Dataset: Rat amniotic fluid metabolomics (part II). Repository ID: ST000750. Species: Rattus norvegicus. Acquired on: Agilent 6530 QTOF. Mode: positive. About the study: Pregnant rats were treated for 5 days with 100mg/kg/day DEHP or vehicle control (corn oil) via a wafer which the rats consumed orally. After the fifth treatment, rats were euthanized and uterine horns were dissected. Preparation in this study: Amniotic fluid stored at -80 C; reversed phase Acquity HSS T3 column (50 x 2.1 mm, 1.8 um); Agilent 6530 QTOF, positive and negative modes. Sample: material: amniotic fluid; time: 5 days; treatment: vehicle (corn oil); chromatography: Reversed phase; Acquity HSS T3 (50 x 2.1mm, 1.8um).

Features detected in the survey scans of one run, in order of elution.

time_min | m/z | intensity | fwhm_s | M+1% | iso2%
21.70 | 322.270 | 5.7e3 | 3 | - | -
21.70 | 307.229 | 5.3e3 | 4 | - | -
21.70 | 459.352 | 2.0e3 | 4 | - | -
21.71 | 387.149 | 4.6e3 | 3 | 29 | -
21.71 | 361.152 | 2.4e3 | 3 | - | -
21.72 | 168.031 | 7.4e3 | 4 | - | -
21.72 | 404.188 | 3.4e3 | 4 | - | -
21.72 | 449.298 | 3.4e3 | 3 | - | -
21.72 | 163.089 | 3.3e3 | 3 | - | -
21.72 | 262.169 | 2.8e3 | 2 | - | -
21.72 | 657.388 | 2.5e3 | 2 | - | -
21.72 | 329.214 | 2.3e3 | 6 | - | -
21.72 | 419.172 | 1.9e3 | 15 | - | -
21.72 | 395.278 | 1.8e3 | 4 | - | -
21.72 | 369.384 | 6.8e3 | 5 | 34 | -
21.72 | 319.236 | 5.1e3 | 3 | 34 | -
21.73 | 489.337 | 2.9e3 | 4 | - | -
21.73 | 283.254 | 2.2e3 | 3 | - | -
21.74 | 187.987 | 1.7e3 | 4 | - | -
21.75 | 297.240 | 2.6e3 | 6 | - | -
21.75 | 399.251 | 2.5e3 | 6 | - | -
21.75 | 211.935 | 1.9e3 | 4 | - | -
21.76 | 339.248 | 3.7e3 | 6 | 26 | -
21.76 | 326.172 | 3.3e3 | 3 | - | -
21.76 | 97.975 | 2.8e3 | 3 | - | -
21.76 | 161.103 | 2.4e3 | 5 | - | -
21.76 | 369.093 | 1.9e3 | 3 | - | -
21.77 | 285.139 | 8.2e3 | 3 | - | -
21.77 | 327.156 | 4.8e3 | 3 | - | -
21.77 | 140.584 | 4.5e3 | 4 | - | -
21.77 | 394.329 | 4.5e3 | 4 | - | -
21.77 | 542.324 | 3.4e3 | 3 | - | -
21.77 | 296.132 | 3.1e3 | 3 | - | -
21.77 | 353.261 | 3.1e3 | 11 | - | -
21.77 | 290.640 | 3.1e3 | 4 | - | -
21.77 | 439.311 | 2.9e3 | 3 | - | -
21.77 | 209.606 | 2.3e3 | 8 | - | -
21.77 | 296.216 | 2.2e3 | 6 | - | -
21.77 | 169.560 | 2.1e3 | 3 | - | -
21.77 | 271.157 | 2.0e3 | 4 | - | -
21.77 | 182.559 | 1.9e3 | 4 | - | -
21.77 | 564.307 | 1.7e3 | 4 | - | -
21.77 | 385.380 | 5.9e3 | 3 | 28 | -
21.77 | 278.641 | 4.3e3 | 4 | - | -
21.77 | 240.135 | 2.5e3 | 5 | - | -
21.77 | 493.315 | 2.3e3 | 3 | - | -
21.77 | 533.365 | 2.3e3 | 4 | - | -
21.78 | 518.322 | 4.7e3 | 4 | 33 | -
21.78 | 351.240 | 3.4e3 | 2 | - | -
21.78 | 540.309 | 2.2e3 | 2 | 34 | -
21.78 | 355.246 | 2.1e3 | 5 | - | -
21.78 | 203.060 | 1.8e3 | 7 | - | -
21.79 | 307.237 | 4.2e3 | 4 | - | -
21.79 | 383.267 | 2.0e3 | 3 | - | -
21.79 | 397.258 | 1.8e3 | 5 | - | -
21.80 | 434.267 | 2.9e3 | 4 | 30 | -
21.80 | 338.250 | 2.6e3 | 4 | - | -
21.80 | 230.119 | 2.5e3 | 6 | - | -
21.80 | 117.960 | 1.8e3 | 5 | - | -
21.80 | 577.395 | 1.8e3 | 4 | - | -
21.81 | 412.284 | 2.0e3 | 4 | - | -
21.82 | 441.230 | 3.5e3 | 3 | - | -
21.82 | 537.341 | 3.4e3 | 3 | - | -
21.82 | 369.247 | 1.9e3 | 5 | - | -
21.82 | 335.250 | 4.5e3 | 14 | - | -
21.82 | 448.282 | 3.6e3 | 3 | 40 | -
21.82 | 275.135 | 1.9e3 | 4 | - | -
21.82 | 385.237 | 1.7e3 | 9 | - | -
21.83 | 311.218 | 6.7e3 | 3 | - | -
21.83 | 425.218 | 6.3e3 | 4 | - | -
21.83 | 168.016 | 2.8e3 | 54 | - | -
21.83 | 578.282 | 2.1e3 | 5 | - | -
21.84 | 267.144 | 6.8e3 | 6 | - | -
21.84 | 293.214 | 4.6e3 | 16 | - | -
21.84 | 581.367 | 3.6e3 | 4 | 28 | -
21.84 | 308.615 | 2.0e3 | 5 | - | -
21.84 | 315.199 | 1.7e3 | 5 | - | -
21.85 | 399.268 | 2.9e3 | 6 | - | -
21.85 | 322.243 | 2.8e3 | 3 | - | -
21.85 | 139.981 | 2.8e3 | 8 | - | -
21.85 | 452.277 | 2.3e3 | 4 | - | -
21.85 | 578.275 | 1.8e3 | 8 | - | -
21.86 | 351.251 | 2.8e3 | 4 | - | -
21.86 | 255.230 | 2.3e3 | 7 | - | -
21.86 | 245.617 | 1.8e3 | 3 | - | -
21.87 | 295.226 | 4.7e3 | 4 | - | -
21.87 | 142.030 | 2.7e3 | 7 | - | -
21.87 | 325.220 | 2.2e3 | 4 | - | -
21.87 | 302.222 | 2.9e3 | 5 | - | -
21.87 | 395.246 | 2.1e3 | 2 | - | -
21.87 | 176.952 | 2.0e3 | 5 | - | -
21.87 | 336.257 | 1.8e3 | 3 | - | -
21.88 | 302.227 | 3.3e3 | 4 | - | -
21.88 | 453.296 | 3.2e3 | 4 | 42 | -
21.88 | 147.952 | 2.8e3 | 34 | - | -
21.88 | 279.224 | 2.5e3 | 7 | - | -
21.88 | 303.229 | 2.2e3 | 12 | - | -
21.88 | 275.197 | 1.8e3 | 10 | - | -
21.89 | 392.314 | 4.7e3 | 6 | - | -
21.89 | 431.314 | 4.1e3 | 3 | - | -
21.89 | 604.386 | 2.0e3 | 3 | - | -
21.90 | 443.298 | 7.6e3 | 6 | 27 | 11
21.90 | 515.278 | 4.4e3 | 4 | - | -
21.90 | 324.256 | 2.5e3 | 30 | - | -
21.90 | 211.933 | 2.2e3 | 12 | - | -
21.91 | 173.963 | 2.2e3 | 31 | - | -
21.91 | 553.313 | 2.0e3 | 5 | 43 | -
21.91 | 355.251 | 1.9e3 | 8 | - | -
21.91 | 308.619 | 1.7e3 | 4 | - | -
21.92 | 156.987 | 3.0e3 | 28 | - | -
21.92 | 151.036 | 2.6e3 | 45 | - | -
21.92 | 263.200 | 2.3e3 | 3 | - | -
21.93 | 353.265 | 5.6e3 | 8 | - | -
21.93 | 311.220 | 2.1e3 | 9 | - | -
21.94 | 351.248 | 3.1e3 | 8 | - | -
21.94 | 369.247 | 2.7e3 | 4 | - | -
21.94 | 144.065 | 2.5e3 | 27 | - | -
21.94 | 350.204 | 2.4e3 | 2 | - | -
21.94 | 270.277 | 1.7e3 | 3 | - | -
21.95 | 542.322 | 6.5e3 | 4 | 32 | -
21.95 | 143.028 | 2.6e3 | 35 | - | -
21.95 | 142.034 | 2.4e3 | 7 | - | -
21.95 | 367.236 | 2.2e3 | 11 | - | -
21.96 | 281.227 | 2.8e3 | 7 | - | -
21.96 | 117.957 | 2.4e3 | 32 | - | -
21.96 | 310.226 | 2.1e3 | 4 | - | -
21.96 | 407.227 | 1.9e3 | 3 | - | -
21.97 | 333.624 | 2.4e3 | 4 | - | -
21.97 | 301.140 | 2.1e3 | 8 | - | -
21.97 | 263.197 | 2.0e3 | 4 | - | -
21.97 | 531.350 | 5.7e3 | 5 | 33 | -
21.97 | 260.640 | 5.4e3 | 3 | 41 | -
21.97 | 394.333 | 5.0e3 | 4 | - | -
21.97 | 482.328 | 4.8e3 | 3 | - | -
21.97 | 327.247 | 4.5e3 | 4 | - | -
21.97 | 300.633 | 3.3e3 | 3 | - | -
21.97 | 607.326 | 3.1e3 | 3 | 34 | -
21.97 | 351.253 | 2.9e3 | 6 | - | -
21.97 | 478.293 | 2.3e3 | 3 | - | -
21.97 | 628.292 | 2.0e3 | 4 | - | -
21.97 | 104.107 | 1.9e3 | 4 | - | -
21.98 | 568.338 | 6.4e3 | 3 | 28 | -
21.98 | 303.647 | 5.5e3 | 3 | 40 | -
21.98 | 590.322 | 2.7e3 | 4 | 40 | -
21.99 | 447.263 | 7.2e3 | 6 | 28 | 11
21.99 | 201.132 | 6.8e3 | 5 | 28 | -
21.99 | 380.334 | 4.9e3 | 5 | - | -
21.99 | 401.260 | 1.8e3 | 8 | - | -
22.00 | 195.122 | 5.2e3 | 6 | - | -
22.00 | 331.224 | 4.2e3 | 3 | - | -
22.00 | 524.275 | 2.6e3 | 3 | - | -
22.00 | 193.123 | 2.2e3 | 20 | - | -
22.01 | 548.275 | 2.9e3 | 4 | - | -
22.01 | 225.912 | 1.7e3 | 30 | - | -
22.02 | 382.272 | 2.2e3 | 10 | - | -
22.02 | 575.374 | 2.1e3 | 6 | 41 | -
22.02 | 445.289 | 1.8e3 | 5 | - | -
22.02 | 255.232 | 2.8e3 | 9 | - | -
22.02 | 279.217 | 1.9e3 | 3 | - | -
22.03 | 328.321 | 7.1e3 | 3 | 22 | -
22.03 | 295.218 | 3.6e3 | 8 | - | -
22.03 | 291.227 | 3.1e3 | 16 | - | -
22.03 | 350.300 | 3.1e3 | 4 | - | -
22.04 | 299.259 | 6.4e3 | 9 | - | -
22.04 | 169.106 | 5.5e3 | 5 | 27 | -
22.04 | 378.234 | 2.6e3 | 4 | - | -
22.04 | 525.289 | 2.6e3 | 4 | - | -
22.04 | 325.236 | 2.0e3 | 5 | - | -
22.04 | 369.245 | 2.0e3 | 4 | - | -
22.05 | 415.303 | 6.8e3 | 4 | 28 | -
22.05 | 250.213 | 3.7e3 | 3 | - | -
22.05 | 463.268 | 2.1e3 | 13 | - | -
22.05 | 228.232 | 2.1e3 | 3 | - | -
22.05 | 296.216 | 1.7e3 | 7 | - | -
22.06 | 283.177 | 8.3e3 | 3 | - | -
22.06 | 327.209 | 3.6e3 | 4 | - | -
22.06 | 489.316 | 3.5e3 | 5 | - | -
22.06 | 176.953 | 2.4e3 | 9 | - | -
22.06 | 482.401 | 2.0e3 | 5 | - | -
22.06 | 279.223 | 1.8e3 | 3 | - | -
22.07 | 503.354 | 4.6e3 | 2 | - | -
22.07 | 533.348 | 2.6e3 | 4 | - | -
22.07 | 321.623 | 3.9e3 | 4 | - | -
22.07 | 375.250 | 3.7e3 | 5 | 31 | -
22.08 | 288.634 | 8.1e3 | 4 | - | -
22.08 | 333.624 | 7.2e3 | 4 | 31 | -
22.08 | 604.291 | 5.8e3 | 4 | 44 | 32
22.08 | 539.315 | 5.3e3 | 5 | 56 | -
22.08 | 289.631 | 3.9e3 | 3 | - | -
22.08 | 375.253 | 3.8e3 | 5 | 30 | -
22.08 | 287.634 | 3.1e3 | 4 | - | -
22.08 | 380.527 | 2.6e3 | 2 | - | -
22.08 | 618.264 | 2.6e3 | 4 | 50 | -
22.08 | 281.644 | 2.2e3 | 4 | - | -
22.08 | 287.136 | 1.8e3 | 3 | - | -
22.08 | 594.274 | 1.7e3 | 3 | - | -
22.09 | 556.441 | 8.0e3 | 5 | 32 | -
22.09 | 333.622 | 7.2e3 | 5 | 31 | -
22.09 | 441.778 | 6.9e3 | 4 | 58 | -
22.09 | 301.631 | 6.8e3 | 3 | 34 | -
